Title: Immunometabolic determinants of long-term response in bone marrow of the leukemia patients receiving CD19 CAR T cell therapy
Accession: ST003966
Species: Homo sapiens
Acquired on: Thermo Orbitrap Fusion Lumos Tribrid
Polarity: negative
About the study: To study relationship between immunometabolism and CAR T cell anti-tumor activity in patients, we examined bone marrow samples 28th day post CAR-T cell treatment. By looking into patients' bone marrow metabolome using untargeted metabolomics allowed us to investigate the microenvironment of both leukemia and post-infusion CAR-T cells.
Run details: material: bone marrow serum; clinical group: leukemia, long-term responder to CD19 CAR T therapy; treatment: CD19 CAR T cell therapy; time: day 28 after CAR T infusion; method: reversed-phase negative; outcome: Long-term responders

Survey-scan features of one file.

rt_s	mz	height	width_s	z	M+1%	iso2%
55	954.7603	3.1e5	3	-	-	-
55	952.3328	3.0e5	4	-	-	-
55	926.3271	2.9e5	3	2	114	-
55	986.3280	2.5e5	3	-	-	-
55	802.8160	2.3e5	3	-	-	-
55	722.3655	2.3e5	3	-	-	-
55	703.8422	2.2e5	2	-	-	-
55	764.8459	1.7e5	4	-	-	-
56	755.8574	9.0e5	4	1	27	-
56	917.8385	8.0e5	4	-	-	-
56	721.8639	6.8e5	4	-	-	-
56	891.8326	6.2e5	4	2	58	-
56	985.8249	4.6e5	5	-	-	-
56	1027.8067	4.4e5	4	-	-	-
56	820.3371	3.6e5	3	-	-	-
56	933.8119	3.3e5	4	-	-	-
56	790.3525	2.5e5	3	-	-	-
56	781.8636	1.0e6	5	2	48	-
56	857.8382	9.0e5	5	1	47	-
56	993.8133	4.4e5	4	-	-	-
56	246.9449	4.1e5	6	-	-	-
56	1053.8112	3.6e5	5	-	-	-
56	831.8323	3.4e5	3	-	-	-
56	1061.8009	3.3e5	5	-	-	-
56	899.8189	3.2e5	4	1	60	-
56	1121.7965	3.2e5	6	-	-	-
56	797.8383	2.6e5	5	-	-	-
56	1095.7938	2.6e5	3	-	-	-
56	839.8165	2.4e5	5	-	-	-
57	674.9828	6.7e5	7	-	-	-
57	1019.8198	6.4e5	6	-	-	-
57	892.9603	6.4e5	6	-	-	-
57	539.0076	3.6e5	6	-	-	-
57	847.8493	3.2e5	5	-	-	-
57	763.8448	2.8e5	4	-	-	-
57	677.8798	2.6e5	5	-	-	-
57	881.8417	2.4e5	5	-	-	-
57	843.4116	2.2e5	5	-	-	-
58	742.9702	7.4e5	7	-	-	-
58	911.8174	6.6e5	5	-	-	-
58	836.3442	6.1e5	4	-	-	-
58	606.9953	5.9e5	6	-	-	-
58	876.9036	5.6e5	5	-	-	-
58	878.9450	4.5e5	6	-	-	-
58	485.0355	4.4e5	7	-	-	-
58	946.9325	4.2e5	4	-	-	-
58	790.8473	4.1e5	6	-	-	-
58	974.4950	3.8e5	4	-	-	-
58	659.8944	3.4e5	4	-	-	-
58	733.9213	3.1e5	6	-	-	-
58	1028.9350	3.0e5	6	-	-	-
58	1039.8657	2.7e5	5	-	-	-
58	403.0325	2.4e5	6	-	-	-
58	811.8385	1.8e5	5	-	-	-
58	496.9488	1.7e5	6	-	-	-
58	1133.3000	9.6e5	4	2	102	-
58	756.9859	9.5e5	7	1	20	-
58	178.2995	9.5e5	4	-	-	-
58	314.9327	9.1e5	6	-	-	-
58	621.0110	8.5e5	7	-	-	-
58	1019.4850	7.2e5	4	-	-	-
58	1141.2865	6.6e5	4	2	84	-
58	553.0232	6.1e5	7	-	-	-
58	869.8952	6.1e5	4	-	-	-
58	810.9577	5.7e5	7	-	-	-
58	518.8948	4.9e5	4	-	-	-
58	956.8221	4.9e5	4	-	-	-
58	767.9156	4.2e5	6	-	-	-
58	722.8589	4.1e5	5	-	-	-
58	1243.2679	4.0e5	4	2	88	-
58	1081.2858	3.9e5	3	2	151	-
58	450.9081	3.8e5	4	-	-	-
58	1093.4656	3.8e5	4	-	-	-
58	1025.4792	3.6e5	3	-	-	-
58	1246.1098	3.6e5	3	-	-	-
58	937.8835	3.4e5	5	-	-	-
58	813.8545	3.3e5	5	-	-	-
58	745.8675	2.9e5	5	-	-	-
58	1005.8724	2.5e5	5	-	-	-
58	1114.8567	2.1e5	4	-	-	-
58	1014.9203	2.1e5	5	-	-	-
59	1087.4734	1.1e6	3	-	-	-
59	1208.7714	1.0e6	5	-	-	-
59	1242.7661	1.0e6	4	1	35	-
59	1070.4698	8.4e5	3	-	-	-
59	1302.7645	7.8e5	3	-	-	-
59	1065.1457	7.3e5	3	-	-	-
59	842.9103	7.2e5	4	-	-	-
59	910.8984	7.0e5	4	-	-	-
59	741.3493	6.9e5	3	-	-	-
59	1310.7530	6.8e5	4	-	-	-
59	774.9236	6.7e5	5	-	-	-
59	1160.7839	6.6e5	4	-	-	-
59	1182.7643	6.5e5	3	1	74	-
59	1075.4600	5.5e5	3	-	-	-
59	1161.1187	5.5e5	3	-	-	-
59	1404.7498	4.9e5	3	-	-	-
59	1088.1404	4.8e5	3	-	-	-
59	978.8852	4.6e5	3	-	-	-
59	1048.1403	4.6e5	4	-	-	-
59	1133.1335	4.4e5	3	-	-	-
59	631.3808	4.3e5	4	-	-	-
59	1223.4477	4.1e5	4	-	-	-
59	1311.2550	3.8e5	3	-	-	-
59	877.8836	3.5e5	3	-	-	-
59	1002.4821	3.3e5	4	-	-	-
59	1046.8727	3.2e5	5	-	-	-
59	1161.4524	3.1e5	4	-	-	-
59	971.8769	2.9e5	5	-	-	-
59	911.3993	2.5e5	3	-	-	-
59	1096.9225	2.5e5	5	-	-	-
59	1046.7907	1.2e6	3	-	-	-
59	1107.2927	1.1e6	4	2	76	-
59	1070.1356	1.1e6	4	-	-	-
59	665.3751	1.1e6	5	2	70	-
59	1047.4724	1.1e6	4	-	-	-
59	623.3940	1.1e6	4	-	-	-
59	1092.7981	1.0e6	4	-	-	-
59	1167.2931	1.0e6	4	-	-	-
59	1024.8100	9.0e5	4	-	-	-
59	688.9984	9.0e5	7	-	-	-
59	1114.7775	8.8e5	6	1	98	-
59	1336.7592	8.2e5	5	-	-	-
59	1276.7591	8.0e5	4	-	-	-
59	1216.7591	7.9e5	4	-	-	-
59	877.3233	7.7e5	4	-	-	-
59	1087.8070	7.2e5	6	-	-	-
59	979.3050	7.0e5	3	2	104	-
59	1235.2804	6.9e5	4	-	-	-
59	1201.2864	6.7e5	5	2	84	-
59	1175.2800	6.4e5	5	-	-	-
59	1093.1313	5.9e5	3	-	-	-
59	1155.4600	5.5e5	4	-	-	-
59	1138.7905	5.3e5	2	-	-	-
59	1013.2981	5.1e5	4	2	139	-
59	1250.7531	4.6e5	4	1	86	-
59	1115.2812	4.4e5	4	2	197	-
59	1178.4565	4.4e5	3	-	-	-
59	801.9098	4.2e5	6	-	-	-
59	903.8896	4.1e5	4	-	-	-
59	1251.4317	3.8e5	5	-	-	-
59	1149.2727	3.8e5	4	-	-	-
59	1065.4788	3.5e5	4	-	-	-
59	1274.0966	3.2e5	3	-	-	-
59	779.8618	2.8e5	6	-	-	-
60	1002.1472	1.0e6	3	-	-	-
60	775.3431	9.1e5	2	-	-	-
60	552.8585	7.9e5	4	-	-	-
60	843.3299	7.5e5	4	2	105	-
60	484.8709	6.6e5	3	-	-	-
60	945.3104	6.3e5	4	2	184	-
60	911.3176	5.8e5	5	-	-	-
60	562.8985	4.1e5	7	-	-	-
60	264.9343	1.0e6	4	-	-	-
60	960.7844	8.9e5	4	-	-	-
60	1028.7728	8.7e5	3	-	-	-
62	131.0462	9.4e5	2	-	-	-
63	286.7722	1.2e6	2	-	-	-
63	128.0354	1.0e6	2	-	-	-
63	282.7779	9.1e5	2	-	-	-
63	462.6455	6.0e5	2	-	-	-
63	332.7509	4.7e5	2	-	-	-
63	264.9733	4.4e5	2	-	-	-
63	176.0098	4.0e5	2	-	-	-
63	211.9709	3.9e5	2	-	-	-
63	288.7694	3.7e5	3	-	-	-
63	154.8810	1.2e6	5	-	-	-
63	127.8703	7.4e5	2	-	-	-
63	227.9837	4.4e5	2	-	-	-
63	118.0511	4.2e5	3	-	-	-
63	206.0016	3.3e5	2	-	-	-
63	252.9912	1.8e5	3	-	-	-
64	131.0828	1.2e6	3	-	-	-
64	204.0045	1.1e6	2	-	-	-
64	193.0359	1.1e6	4	-	-	-
64	161.8503	7.5e5	18	-	-	-
64	163.8473	7.0e5	18	-	-	-
64	146.0824	6.1e5	2	-	-	-
64	283.9452	6.1e5	2	-	-	-
64	196.0749	5.3e5	2	-	-	-
64	108.9021	4.9e5	4	-	-	-
64	232.0472	4.8e5	2	-	-	-
64	110.8992	3.8e5	5	-	-	-
64	285.9423	3.6e5	2	-	-	-
64	401.8599	3.3e5	2	-	-	-
64	459.8187	2.8e5	2	-	-	-
64	341.9044	2.6e5	2	-	-	-
64	343.9013	2.6e5	2	-	-	-
64	183.8355	2.3e5	6	-	-	-
64	564.7823	1.8e5	3	-	-	-
64	744.8459	1.6e5	2	-	-	-
64	234.0445	1.6e5	2	-	-	-
64	339.8981	9.6e5	2	-	-	-
64	341.8950	8.4e5	2	-	-	-
64	467.9458	6.5e5	3	-	-	-
64	407.9901	5.9e5	3	-	-	-
64	332.9476	5.9e5	3	-	-	-
64	330.9506	4.8e5	4	-	-	-
64	465.9488	4.8e5	3	-	-	-
64	409.9873	4.5e5	3	-	-	-
